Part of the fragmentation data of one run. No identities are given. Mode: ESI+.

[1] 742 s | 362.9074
Product m/z	abundance
361.294	0.09
361.257	0.04
346.239	0.05
243.099	0.11
242.104	0.07
240.103	0.10
232.097	0.22
231.107	0.08
230.101	0.09
227.026	0.04
226.991	0.42
219.134	0.08
185.903	0.05
159.995	0.04
158.994	1.00
152.119	0.08
150.149	0.09
90.994	0.16

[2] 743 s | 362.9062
Product m/z	abundance
361.320	0.06
306.074	0.05
274.152	0.12
242.104	0.06
240.092	0.09
233.094	0.09
232.096	0.18
231.096	0.06
230.117	0.10
230.087	0.07
227.065	0.06
226.988	0.26
225.072	0.05
215.093	0.05
161.038	0.05
160.982	0.06
158.989	1.00
152.135	0.08
90.991	0.22

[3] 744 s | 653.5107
Product m/z	abundance
505.928	0.15
472.979	0.36
465.335	0.14
379.991	0.24
363.145	0.15
362.983	0.23
343.163	0.15
337.023	0.18
336.985	0.34
333.997	0.18
319.047	0.16
317.946	0.15
294.978	0.14
266.002	0.30
243.981	0.27
242.968	0.35
227.997	0.16
226.988	1.00
200.981	0.34
158.988	0.39
130.009	0.14
108.965	0.17

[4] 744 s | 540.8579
Product m/z	abundance
538.673	0.26
537.680	0.20
474.135	0.21
337.352	0.19
266.006	0.37
231.162	0.19
230.975	0.21
226.986	0.46
203.209	0.34
200.984	1.00
198.003	0.23
177.189	0.19
172.155	0.18
158.991	0.36
149.155	0.19
148.143	0.23
146.132	0.19
135.141	0.21
133.008	0.23
130.008	0.23
108.967	0.19
106.970	0.23

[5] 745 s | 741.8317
Product m/z	abundance
676.723	0.16
605.959	0.15
570.926	0.14
566.957	0.28
504.196	0.14
472.942	0.25
469.979	0.22
420.942	0.17
404.956	0.42
390.296	0.14
379.996	0.14
362.971	0.21
362.960	0.16
362.949	0.34
362.385	0.18
336.966	0.76
269.023	0.14
266.996	0.18
265.994	1.00
227.979	0.16
226.979	0.89
123.127	0.18

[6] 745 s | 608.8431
Product m/z	abundance
606.763	0.12
605.478	0.13
582.968	0.12
472.943	0.14
430.961	0.26
406.995	0.20
404.958	0.35
401.983	0.20
380.967	0.15
362.969	0.40
338.966	0.15
337.963	0.22
336.964	1.00
294.976	0.15
268.975	0.12
265.996	0.35
243.998	0.12
237.139	0.14
227.976	0.11
226.974	0.67
200.975	0.60
135.018	0.13

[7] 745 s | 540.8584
Product m/z	abundance
538.642	0.19
349.209	0.16
338.316	0.15
287.192	0.17
237.139	0.22
227.984	0.32
226.976	0.33
200.977	1.00
199.017	0.16
197.997	0.43
174.955	0.16
171.135	0.20
159.134	0.18
158.982	0.43
147.133	0.17
135.129	0.15
135.021	0.43
133.114	0.15
130.002	0.16
109.116	0.18
105.081	0.18
91.065	0.18

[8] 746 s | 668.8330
Product m/z	abundance
666.535	0.11
666.314	0.12
665.496	0.10
638.891	0.11
634.923	0.15
629.644	0.10
601.568	0.09
567.016	0.12
566.933	0.41
561.513	0.10
560.415	0.09
500.955	0.13
498.938	0.32
430.945	0.58
406.981	0.09
401.960	0.12
362.951	0.53
294.958	0.17
228.964	0.11
226.998	0.11
226.966	1.00
158.973	0.19

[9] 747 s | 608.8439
Product m/z	abundance
606.459	0.23
569.398	0.11
520.620	0.13
473.086	0.11
404.940	0.10
362.944	0.13
337.086	0.13
336.947	0.31
270.993	0.15
265.983	0.15
243.963	0.13
242.948	0.12
227.971	0.13
226.964	0.58
201.966	0.10
200.964	1.00
200.079	0.11
197.986	0.17
159.001	0.11
158.974	0.10
129.995	0.20
90.983	0.12

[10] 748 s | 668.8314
Product m/z	abundance
667.182	0.07
666.295	0.07
665.494	0.06
634.887	0.07
566.963	0.07
566.895	0.19
499.922	0.08
498.915	0.17
462.184	0.07
430.924	0.61
391.845	0.07
363.936	0.11
362.933	0.26
333.960	0.08
326.901	0.10
312.010	0.06
294.946	0.17
277.146	0.09
265.959	0.11
257.927	0.07
226.955	1.00
158.966	0.18

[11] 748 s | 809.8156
Product m/z	abundance
770.862	0.18
514.961	0.15
472.905	0.27
469.934	0.49
430.914	0.16
404.932	0.21
403.953	0.15
401.948	0.25
364.951	0.15
362.935	0.68
336.933	0.29
270.979	0.17
268.948	0.16
265.968	0.19
244.933	0.16
242.929	0.15
228.968	0.16
227.967	0.22
226.954	0.73
174.938	0.16
150.131	1.00
135.108	0.16

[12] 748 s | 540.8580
Product m/z	abundance
430.912	0.32
362.927	0.19
338.295	0.19
337.944	0.28
337.279	0.19
336.931	0.59
321.263	0.18
313.284	0.18
294.948	0.29
289.182	0.20
268.942	0.22
265.964	0.46
242.935	0.21
227.964	0.21
226.958	0.57
216.018	0.19
200.955	1.00
161.140	0.21
158.965	0.48
146.106	0.20
135.005	0.28
119.088	0.18

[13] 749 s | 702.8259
Product m/z	abundance
498.897	0.07
430.913	0.07
362.925	0.28
294.935	0.17
226.950	1.00
158.962	0.07

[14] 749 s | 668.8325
Product m/z	abundance
665.466	0.12
634.868	0.22
597.967	0.09
570.871	0.07
567.876	0.08
566.884	0.17
498.901	0.11
493.110	0.08
465.228	0.07
447.896	0.07
431.929	0.11
430.910	0.41
401.930	0.08
362.927	0.55
330.061	0.07
295.969	0.08
294.936	0.10
270.979	0.07
243.934	0.07
228.944	0.15
227.955	0.07
226.948	1.00

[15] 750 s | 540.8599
Product m/z	abundance
538.557	0.23
537.385	0.18
506.883	0.20
506.388	0.18
336.923	0.58
312.280	0.23
311.935	0.28
277.183	0.18
266.959	0.29
265.957	0.46
226.950	1.00
213.161	0.35
209.122	0.20
200.951	0.79
199.145	0.21
199.046	0.25
197.971	0.29
190.177	0.20
161.126	0.19
159.114	0.18
158.962	0.18
109.113	0.18

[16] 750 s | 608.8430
Product m/z	abundance
606.404	0.39
605.470	0.13
602.374	0.14
472.903	0.14
448.916	0.14
447.896	0.17
444.348	0.14
430.917	0.20
404.910	0.29
401.949	0.18
362.925	0.22
336.922	1.00
333.940	0.13
265.960	0.45
243.947	0.27
242.922	0.19
226.948	0.62
221.970	0.14
201.953	0.13
200.951	0.58
197.981	0.13
158.961	0.14

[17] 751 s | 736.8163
Product m/z	abundance
730.941	0.14
703.886	0.16
702.889	0.37
640.864	0.15
634.904	0.26
567.912	0.15
566.916	0.24
536.935	0.14
498.919	0.43
488.900	0.12
468.962	0.14
430.933	0.51
404.930	0.15
396.921	0.12
365.937	0.13
363.941	0.18
362.943	0.75
336.931	0.12
265.968	0.15
228.971	0.13
226.960	1.00
158.970	0.26

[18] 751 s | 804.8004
Product m/z	abundance
770.887	0.19
732.394	0.18
702.902	0.34
668.601	0.14
634.873	0.13
602.955	0.11
566.913	0.25
516.940	0.11
509.262	0.11
499.901	0.11
498.922	0.39
430.931	0.34
379.942	0.11
363.936	0.14
362.939	0.59
336.979	0.12
294.949	0.20
259.932	0.11
253.072	0.11
249.171	0.16
226.962	1.00
158.970	0.33

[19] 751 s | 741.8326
Product m/z	abundance
715.914	0.16
697.704	0.18
692.876	0.22
582.917	0.17
566.903	0.20
430.933	0.47
411.158	0.19
404.928	0.40
401.964	0.36
362.942	0.27
357.139	0.16
336.939	0.40
336.887	0.17
296.956	0.21
294.948	0.19
265.973	1.00
226.963	0.65
200.962	0.40
197.984	0.22
158.969	0.26
129.989	0.17
90.984	0.16

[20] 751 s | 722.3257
Product m/z	abundance
685.475	0.16
654.572	0.14
653.578	0.14
608.897	0.17
566.964	0.11
453.189	0.15
431.124	0.11
430.926	0.32
404.936	0.18
401.944	0.17
384.119	0.11
364.944	0.10
362.941	0.14
355.156	0.12
294.946	0.15
265.971	0.22
244.942	0.13
242.934	0.11
227.967	0.13
226.960	1.00
158.971	0.31
132.992	0.14

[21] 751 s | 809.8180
Product m/z	abundance
741.915	0.17
692.897	0.17
491.963	0.24
469.952	0.33
432.928	0.20
430.932	0.32
404.930	0.27
401.957	0.27
372.395	0.18
362.938	0.52
352.905	0.18
336.944	0.61
333.961	0.24
309.214	0.18
297.197	0.16
265.974	0.65
242.940	0.17
226.960	1.00
151.137	0.18
150.134	0.52
134.103	0.17
90.986	0.16

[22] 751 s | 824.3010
Product m/z	abundance
821.666	0.15
744.894	0.16
676.898	0.20
618.903	0.18
575.498	0.17
566.931	0.17
514.887	0.20
498.924	0.30
469.945	0.27
445.381	0.15
444.953	0.16
431.934	0.15
430.927	0.57
423.894	0.15
420.908	0.26
362.943	0.21
333.975	0.15
311.009	0.17
249.143	0.20
226.958	1.00
158.972	0.36
129.993	0.22

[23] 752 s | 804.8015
Product m/z	abundance
771.055	0.12
703.960	0.12
702.964	0.27
634.954	0.37
604.619	0.15
600.222	0.12
566.966	0.39
498.972	0.30
490.957	0.14
489.093	0.13
431.968	0.12
430.974	0.42
401.984	0.15
395.339	0.12
362.973	0.50
326.963	0.16
294.978	0.23
271.064	0.16
268.188	0.14
227.986	0.16
226.980	1.00
158.984	0.45

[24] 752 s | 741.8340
Product m/z	abundance
702.950	0.15
582.958	0.19
537.984	0.15
472.946	0.21
469.989	0.30
447.981	0.28
430.969	0.22
401.992	0.15
364.003	0.17
362.977	0.19
336.974	0.55
333.999	0.16
295.010	0.17
294.979	0.15
266.001	0.19
257.147	0.15
242.956	0.24
227.991	0.15
226.981	1.00
200.985	0.28
158.986	0.27
150.150	0.17

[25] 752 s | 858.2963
Product m/z	abundance
838.951	0.26
812.959	0.22
722.963	0.15
719.980	0.15
634.950	0.30
608.964	0.16
588.615	0.15
583.958	0.27
582.966	0.23
566.976	0.42
472.967	0.15
469.989	0.19
449.981	0.17
446.959	0.20
431.981	0.16
430.972	1.00
363.998	0.20
294.994	0.17
266.012	0.18
226.982	0.76
176.968	0.15
158.989	0.20

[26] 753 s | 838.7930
Product m/z	abundance
770.960	0.04
702.966	0.05
634.960	0.10
569.002	0.04
567.963	0.05
566.970	0.18
499.984	0.09
498.972	0.37
432.993	0.04
431.983	0.14
430.976	1.00
364.978	0.04
363.981	0.08
362.979	0.68
295.989	0.06
294.979	0.26
266.006	0.04
227.989	0.12
226.984	0.90
226.821	0.04
218.950	0.04
158.988	0.14

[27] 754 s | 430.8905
Product m/z	abundance
429.188	0.05
428.232	0.06
412.228	0.05
368.240	0.04
364.286	0.06
352.965	0.03
329.126	0.07
311.300	0.05
252.974	0.03
240.069	0.05
239.188	0.03
227.970	0.06
226.963	0.63
161.028	0.07
158.972	1.00
136.122	0.06
90.980	0.12

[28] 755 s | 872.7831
Product m/z	abundance
854.896	0.16
841.877	0.12
702.914	0.37
666.932	0.12
566.915	0.16
530.967	0.13
500.926	0.13
499.933	0.14
498.929	0.26
447.922	0.16
431.930	0.13
430.934	0.38
393.337	0.13
363.945	0.12
362.940	0.18
294.956	0.13
265.972	0.16
228.967	0.13
226.964	1.00
222.262	0.13
158.973	0.25
135.016	0.17

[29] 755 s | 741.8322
Product m/z	abundance
515.927	0.12
511.930	0.12
498.913	0.12
433.251	0.11
404.925	0.12
402.940	0.11
376.906	0.12
362.950	0.24
336.944	0.25
332.983	0.12
303.120	0.10
294.947	0.22
293.161	0.11
265.975	0.66
226.964	1.00
200.961	0.19
198.088	0.11
197.988	0.13
159.014	0.16
158.972	0.24
121.066	0.11
107.973	0.12

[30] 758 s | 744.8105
Product m/z	abundance
608.927	0.14
608.876	0.15
605.909	0.17
540.900	0.17
498.901	0.15
485.427	0.14
472.908	0.56
469.929	0.24
430.913	0.32
404.917	0.24
401.942	0.15
378.912	0.18
362.925	0.32
337.202	0.15
336.934	0.46
294.944	0.16
266.961	0.14
265.966	0.29
242.961	0.16
227.953	0.28
226.953	1.00
200.956	0.16

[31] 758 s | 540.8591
Product m/z	abundance
406.918	0.15
401.928	0.15
368.900	0.15
336.932	0.27
275.093	0.14
273.268	0.13
270.987	0.16
268.947	0.18
266.972	0.19
265.962	0.33
226.951	0.55
207.121	0.14
200.954	1.00
193.100	0.13
171.116	0.15
160.133	0.13
159.122	0.18
147.114	0.23
135.117	0.15
130.996	0.15
129.991	0.12
95.089	0.13

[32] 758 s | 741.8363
Product m/z	abundance
740.195	0.19
719.880	0.19
498.904	0.29
472.914	0.20
430.928	0.19
420.878	0.22
417.094	0.20
404.924	0.31
401.950	0.33
382.307	0.20
362.933	0.71
353.256	0.22
336.930	0.46
333.948	0.32
311.933	0.22
294.943	0.19
283.123	0.19
265.964	0.74
226.953	1.00
200.951	0.46
189.059	0.19
174.935	0.37

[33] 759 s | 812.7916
Product m/z	abundance
677.870	0.17
651.866	0.16
608.888	0.32
605.897	0.32
573.853	0.17
542.963	0.17
537.919	0.33
473.906	0.29
472.911	0.42
430.915	0.26
404.909	0.27
401.949	0.22
401.942	0.27
362.924	0.29
336.931	0.19
294.934	0.16
286.937	0.23
265.967	0.27
226.954	0.89
200.958	0.16
151.135	0.16
150.130	1.00

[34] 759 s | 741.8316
Product m/z	abundance
706.658	0.12
650.859	0.13
608.879	0.12
472.910	0.12
426.832	0.13
404.923	0.16
401.932	0.30
380.966	0.15
379.922	0.12
362.934	0.27
361.224	0.12
352.902	0.11
336.931	0.49
333.943	0.12
305.228	0.12
294.943	0.21
265.965	0.60
249.251	0.16
226.954	1.00
200.953	0.30
197.973	0.12
150.128	0.11

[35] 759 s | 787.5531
Product m/z	abundance
770.828	0.17
762.840	0.17
721.554	0.19
584.894	0.21
566.889	0.19
540.947	0.20
516.883	0.22
515.889	0.28
511.929	0.23
472.906	0.21
430.920	0.44
382.308	0.18
378.899	0.16
362.926	0.29
294.941	0.18
281.144	0.17
269.142	0.21
265.969	0.36
226.954	1.00
200.955	0.21
151.078	0.19
135.002	0.18

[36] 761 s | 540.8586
Product m/z	abundance
540.864	0.18
374.942	0.24
279.225	0.16
278.175	0.21
268.222	0.19
266.967	0.15
255.206	0.17
239.965	0.22
227.965	0.18
226.960	0.58
221.978	0.23
200.953	1.00
197.972	0.35
175.145	0.15
163.157	0.22
158.968	0.21
157.106	0.17
135.001	0.34
121.098	0.19
119.087	0.18
106.956	0.16
105.072	0.17

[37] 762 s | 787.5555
Product m/z	abundance
666.867	0.34
603.155	0.29
594.651	0.37
532.848	0.31
516.117	0.34
452.298	0.37
447.913	0.74
446.907	0.36
430.923	0.71
404.929	0.35
401.927	0.30
378.912	0.29
375.146	0.30
362.930	1.00
316.147	0.31
315.143	0.35
294.941	0.49
265.959	0.53
227.958	0.48
226.953	0.85
158.966	0.58
113.976	0.28

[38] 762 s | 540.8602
Product m/z	abundance
539.258	0.14
538.611	0.14
362.874	0.14
294.937	0.16
267.207	0.16
265.969	0.21
243.942	0.16
242.918	0.16
226.957	0.27
203.178	0.13
200.954	1.00
188.157	0.13
187.153	0.15
173.132	0.13
161.135	0.15
158.964	0.21
146.124	0.13
133.101	0.25
131.078	0.14
129.987	0.58
107.085	0.15
105.070	0.13

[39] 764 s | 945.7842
Product m/z	abundance
943.687	0.19
881.562	0.18
741.886	0.23
676.866	0.19
608.879	0.18
605.887	0.22
582.867	0.23
537.915	0.40
517.283	0.19
472.921	0.28
472.896	0.64
469.927	0.40
438.279	0.25
430.914	0.52
363.924	0.23
362.933	0.27
303.151	0.21
295.939	0.18
242.919	0.19
228.950	0.20
226.955	1.00
158.963	0.32

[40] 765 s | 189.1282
Product m/z	abundance
174.112	0.10
173.106	0.16
172.115	0.13
150.126	0.14
149.120	0.35
148.109	0.20
136.108	0.07
135.994	0.04
135.103	0.18
134.097	1.00
121.095	0.10
115.068	0.10
107.093	0.18
104.050	0.11

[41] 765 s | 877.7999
Product m/z	abundance
642.161	0.19
634.898	0.25
608.871	0.36
566.888	0.28
537.917	0.27
498.899	0.19
474.922	0.17
472.898	0.28
469.926	0.40
463.273	0.17
430.912	0.56
404.914	0.30
401.933	0.36
381.139	0.17
363.939	0.18
362.921	0.43
336.934	0.30
333.954	0.21
265.958	0.36
262.108	0.18
260.863	0.17
226.951	1.00

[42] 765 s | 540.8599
Product m/z	abundance
534.847	0.17
447.904	0.25
362.934	0.16
337.295	0.33
336.929	0.57
336.291	0.18
333.947	0.17
291.212	0.18
270.984	0.16
268.967	0.18
265.962	0.44
264.123	0.17
243.213	0.33
226.953	0.63
203.180	0.21
200.993	0.33
200.954	1.00
197.977	0.38
159.119	0.17
147.111	0.22
145.105	0.20
129.991	0.35

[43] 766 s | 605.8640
Product m/z	abundance
603.366	0.26
536.799	0.28
401.942	0.16
363.228	0.15
362.918	0.15
336.924	0.18
285.910	0.16
265.962	0.81
242.955	0.17
242.927	0.21
228.965	0.18
227.954	0.18
226.951	1.00
201.044	0.17
200.950	0.86
200.063	0.18
198.978	0.15
197.974	0.25
174.937	0.22
162.009	0.23
135.118	0.23
129.988	0.40

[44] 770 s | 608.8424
Product m/z	abundance
538.900	0.14
515.894	0.14
469.926	0.14
447.908	0.22
440.156	0.14
405.918	0.19
404.908	0.22
403.976	0.15
363.924	0.29
362.922	0.21
356.055	0.16
337.925	0.22
336.925	1.00
295.111	0.15
294.932	0.14
268.926	0.14
265.962	0.34
264.263	0.21
226.949	0.82
200.949	0.70
199.002	0.16
107.963	0.14

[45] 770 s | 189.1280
Product m/z	abundance
175.137	0.11
173.107	0.17
161.112	0.07
160.109	0.10
150.124	0.24
149.119	0.46
148.106	0.13
146.091	0.12
135.098	0.14
134.097	1.00
129.072	0.13
121.074	0.09
108.902	0.10
106.899	0.07
91.052	0.11

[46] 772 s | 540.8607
Product m/z	abundance
538.308	0.21
435.873	0.17
430.939	0.15
430.905	0.16
424.772	0.15
401.945	0.21
336.921	0.66
282.282	0.17
270.978	0.14
268.928	0.16
266.984	0.16
265.964	0.77
243.195	0.16
242.925	0.14
227.949	0.16
226.951	0.47
202.983	0.17
201.952	0.15
201.166	0.16
200.950	1.00
175.946	0.19
129.983	0.14

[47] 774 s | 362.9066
Product m/z	abundance
361.241	0.10
295.124	0.08
278.061	0.04
257.151	0.11
245.071	0.10
242.271	0.03
242.047	0.20
240.060	0.13
232.058	0.10
231.051	0.08
230.055	0.27
229.038	0.07
227.955	0.09
226.953	0.27
220.142	0.12
215.034	0.10
159.965	0.17
158.962	1.00
142.049	0.07
91.005	0.10
90.978	0.10

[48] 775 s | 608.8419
Product m/z	abundance
515.883	0.33
493.907	0.13
469.921	0.18
447.909	0.16
432.916	0.11
430.902	0.34
404.920	0.34
401.938	0.12
378.914	0.13
362.924	0.23
336.924	1.00
314.094	0.12
270.974	0.18
268.955	0.15
265.961	0.36
242.921	0.16
227.952	0.14
226.948	0.54
200.951	0.54
177.942	0.11
158.965	0.14
129.987	0.12

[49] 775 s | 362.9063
Product m/z	abundance
361.192	0.06
361.135	0.05
276.273	0.05
265.192	0.06
242.055	0.06
241.047	0.04
240.052	0.16
235.169	0.07
234.068	0.09
232.053	0.15
230.055	0.23
226.951	0.18
213.048	0.07
193.045	0.07
193.006	0.07
185.023	0.05
161.198	0.04
159.965	0.07
158.965	1.00
134.088	0.05
122.086	0.06
90.978	0.10

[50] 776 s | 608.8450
Product m/z	abundance
605.571	0.14
550.610	0.14
447.897	0.12
430.915	0.25
421.902	0.10
405.913	0.10
404.921	0.24
402.946	0.12
401.932	0.10
366.891	0.12
362.921	0.14
336.924	0.41
277.133	0.10
270.285	0.12
268.958	0.16
266.960	0.13
265.960	0.21
244.934	0.11
242.925	0.18
226.951	0.55
200.951	1.00
106.948	0.11

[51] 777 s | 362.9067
Product m/z	abundance
361.177	0.07
335.329	0.07
266.169	0.06
242.074	0.05
242.050	0.14
240.059	0.11
232.057	0.16
231.058	0.08
230.058	0.27
228.214	0.05
227.947	0.03
227.037	0.07
226.950	0.18
225.029	0.04
218.042	0.05
216.042	0.07
159.963	0.06
159.040	0.05
158.964	1.00
149.116	0.10
148.114	0.06
90.977	0.13

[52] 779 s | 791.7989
Product m/z	abundance
789.620	0.34
789.582	0.34
788.597	0.36
787.589	0.22
702.856	0.16
634.840	0.17
498.929	0.20
498.900	0.16
472.897	0.32
431.910	0.17
430.912	0.53
406.957	0.14
381.303	0.14
362.929	0.15
336.925	0.21
294.937	0.14
287.061	0.15
227.956	0.26
226.950	1.00
209.059	0.17
197.976	0.14
176.970	0.16

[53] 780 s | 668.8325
Product m/z	abundance
666.613	0.06
635.889	0.06
634.872	0.14
570.867	0.06
566.888	0.25
534.949	0.06
512.866	0.06
498.901	0.34
456.378	0.07
431.910	0.08
430.912	0.30
425.212	0.06
363.932	0.06
363.323	0.06
362.927	0.42
336.924	0.06
294.940	0.13
230.013	0.07
227.953	0.06
226.950	1.00
158.964	0.21
158.885	0.06

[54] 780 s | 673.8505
Product m/z	abundance
671.602	0.22
651.888	0.14
627.341	0.13
603.527	0.21
447.910	0.11
430.914	0.27
405.919	0.16
404.921	0.13
393.300	0.11
379.920	0.11
367.178	0.15
362.922	0.19
336.926	0.35
295.936	0.12
286.152	0.15
268.959	0.11
265.961	0.74
228.946	0.11
226.951	1.00
200.951	0.65
158.963	0.23
129.988	0.17

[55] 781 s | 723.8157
Product m/z	abundance
721.596	0.18
702.867	0.12
685.526	0.17
685.427	0.25
634.869	0.16
608.865	0.18
600.820	0.14
566.903	0.19
498.892	0.34
449.909	0.12
430.909	0.16
381.136	0.15
379.917	0.16
362.919	0.12
342.010	0.13
331.239	0.13
294.938	0.20
270.990	0.21
265.965	0.21
226.949	1.00
177.070	0.18
158.966	0.24

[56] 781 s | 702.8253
Product m/z	abundance
430.914	0.17
362.925	0.29
294.938	0.11
228.953	0.05
227.956	0.07
226.951	1.00
158.964	0.12

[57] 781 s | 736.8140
Product m/z	abundance
733.694	0.06
704.857	0.07
702.862	0.18
634.888	0.23
610.862	0.07
609.903	0.06
566.886	0.21
499.902	0.10
498.898	0.21
463.888	0.08
447.919	0.08
432.901	0.08
431.921	0.07
430.915	0.42
392.949	0.07
363.932	0.10
362.925	0.35
245.078	0.06
232.889	0.08
227.954	0.11
226.952	1.00
158.966	0.13

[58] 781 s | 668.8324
Product m/z	abundance
634.878	0.15
603.553	0.06
602.539	0.05
601.181	0.05
566.883	0.27
499.900	0.05
498.901	0.30
490.862	0.05
447.081	0.05
435.107	0.05
431.910	0.09
430.913	0.49
362.927	0.28
326.900	0.06
292.972	0.06
271.114	0.06
227.954	0.09
226.951	1.00
159.971	0.05
158.963	0.21
90.975	0.06
69.911	0.07

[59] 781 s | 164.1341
Product m/z	abundance
162.132	0.08
161.098	0.05
150.124	0.08
149.120	0.25
148.112	0.22
148.078	0.09
147.101	0.07
146.093	0.16
138.037	0.05
136.926	0.04
136.107	0.22
135.105	1.00
134.096	0.76
133.078	0.06
131.072	0.10
121.088	0.15
120.081	0.20
118.063	0.08
108.075	0.09
107.073	0.15
95.074	0.09
94.066	0.09

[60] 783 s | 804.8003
Product m/z	abundance
802.817	0.08
796.804	0.07
770.865	0.13
770.831	0.13
702.864	0.28
666.871	0.09
634.875	0.29
624.857	0.07
624.822	0.07
566.894	0.14
498.901	0.19
474.475	0.08
431.950	0.07
430.916	0.35
364.948	0.08
363.930	0.07
362.926	0.23
310.911	0.08
228.956	0.07
227.955	0.08
226.953	1.00
158.965	0.36

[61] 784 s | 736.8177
Product m/z	abundance
703.861	0.06
702.870	0.24
635.874	0.12
634.874	0.23
570.862	0.06
566.893	0.29
556.775	0.06
531.862	0.06
499.899	0.07
498.902	0.21
436.865	0.07
431.919	0.07
430.913	0.36
364.927	0.06
363.930	0.06
362.927	0.32
360.317	0.06
294.940	0.21
228.961	0.06
227.955	0.11
226.952	1.00
158.964	0.31

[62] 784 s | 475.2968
Product m/z	abundance
473.722	0.21
467.677	0.22
467.388	0.19
417.188	0.21
407.272	0.26
403.294	0.20
398.786	0.27
368.172	0.34
328.085	0.24
275.141	0.40
267.119	0.24
249.104	0.27
226.954	0.22
216.919	0.23
202.998	0.18
201.956	0.26
200.956	1.00
198.978	0.25
174.935	0.24
158.966	0.22
134.995	0.33
107.961	0.33

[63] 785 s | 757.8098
Product m/z	abundance
755.461	0.15
745.864	0.15
744.867	0.14
742.874	0.17
741.873	0.14
703.876	0.17
702.860	0.15
625.898	0.17
608.890	0.31
566.891	0.38
556.858	0.36
488.867	0.34
472.906	0.37
430.919	0.25
401.924	0.14
362.927	0.58
352.895	0.22
336.929	0.15
294.936	0.22
265.962	0.29
226.952	1.00
158.964	0.28

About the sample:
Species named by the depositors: Scleractinia
Instrument: maXis
Preparation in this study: Scrapings from ARMS units extracted and analysed by LC-MS/MS on a Bruker maXis qTOF.
Method: maXis qTOF LC-MS
Setting: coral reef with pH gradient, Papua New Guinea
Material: ARMS unit scrapings
Study: Papua New Guinea pH gradient ARMS
Keywords: marine, coral, ARMS
Accession: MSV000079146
